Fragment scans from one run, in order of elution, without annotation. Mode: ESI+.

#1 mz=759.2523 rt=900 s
281.083: 79.8%; 503.089: 100.0%; 618.753: 93.8%; 675.238: 52.5%; 699.473: 51.1%; 700.709: 60.7%; 714.417: 54.1%; 715.723: 49.9%; 741.989: 72.2%; 744.161: 49.3%

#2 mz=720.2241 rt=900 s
373.070: 15.4%; 431.058: 54.5%; 432.061: 29.5%; 433.058: 43.0%; 447.103: 24.8%; 448.093: 15.6%; 449.074: 18.7%; 670.556: 35.6%; 671.181: 100.0%; 685.177: 64.2%

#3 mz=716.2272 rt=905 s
223.063: 12.9%; 237.079: 66.9%; 266.999: 18.7%; 281.051: 29.2%; 285.009: 18.5%; 299.061: 13.1%; 341.017: 57.7%; 355.070: 100.0%; 359.028: 24.6%; 429.088: 15.6%

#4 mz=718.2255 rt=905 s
237.079: 91.7%; 239.076: 24.7%; 266.998: 25.9%; 281.051: 34.5%; 341.017: 51.1%; 342.017: 26.5%; 343.015: 43.3%; 355.070: 90.7%; 356.070: 46.3%; 357.068: 100.0%

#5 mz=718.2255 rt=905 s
371.064: 11.2%; 373.109: 14.6%; 429.081: 31.0%; 430.072: 23.0%; 431.058: 58.1%; 445.082: 14.9%; 447.105: 31.1%; 653.140: 12.4%; 669.070: 100.0%; 683.144: 56.0%

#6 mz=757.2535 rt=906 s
458.679: 29.6%; 535.070: 18.9%; 595.092: 22.8%; 645.479: 34.4%; 697.245: 30.5%; 698.461: 100.0%; 712.813: 38.8%; 719.521: 31.7%; 739.415: 37.7%; 747.954: 36.2%

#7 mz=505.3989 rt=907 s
107.012: 48.1%; 128.953: 96.5%; 137.985: 43.1%; 142.027: 50.6%; 149.045: 100.0%; 252.781: 51.4%; 301.041: 52.2%; 325.986: 46.7%; 370.981: 46.8%; 400.980: 85.5%

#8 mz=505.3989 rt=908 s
281.042: 49.7%; 417.125: 22.3%; 419.812: 19.4%; 420.837: 23.4%; 445.159: 30.5%; 447.136: 21.3%; 487.304: 46.9%; 488.894: 100.0%; 496.594: 33.6%; 497.393: 19.8%

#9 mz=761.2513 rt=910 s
184.058: 100.0%; 185.061: 8.4%; 618.804: 6.8%; 675.577: 11.2%; 701.526: 20.0%; 703.146: 16.7%; 716.553: 8.7%; 742.968: 9.9%; 743.611: 18.0%; 744.739: 9.2%

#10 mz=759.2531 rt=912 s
184.114: 73.3%; 281.085: 38.6%; 504.146: 48.6%; 673.732: 32.6%; 699.347: 51.5%; 700.453: 70.7%; 701.372: 33.9%; 740.632: 40.5%; 741.521: 77.3%; 742.559: 100.0%

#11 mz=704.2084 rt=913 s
184.073: 7.4%; 223.064: 33.3%; 225.044: 10.9%; 266.999: 19.6%; 281.051: 36.5%; 285.009: 24.2%; 299.061: 16.1%; 341.017: 30.6%; 355.070: 100.0%; 359.028: 13.7%

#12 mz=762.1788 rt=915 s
147.066: 18.9%; 149.045: 34.4%; 184.073: 22.6%; 221.084: 10.1%; 400.982: 6.5%; 401.984: 10.4%; 460.951: 9.5%; 461.951: 19.3%; 534.969: 44.1%; 535.971: 100.0%

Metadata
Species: Homo sapiens
Study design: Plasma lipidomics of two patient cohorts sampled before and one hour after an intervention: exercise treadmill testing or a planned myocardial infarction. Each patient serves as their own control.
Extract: modified Folch chloroform/methanol
Method: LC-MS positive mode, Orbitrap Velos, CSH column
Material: plasma
Dataset: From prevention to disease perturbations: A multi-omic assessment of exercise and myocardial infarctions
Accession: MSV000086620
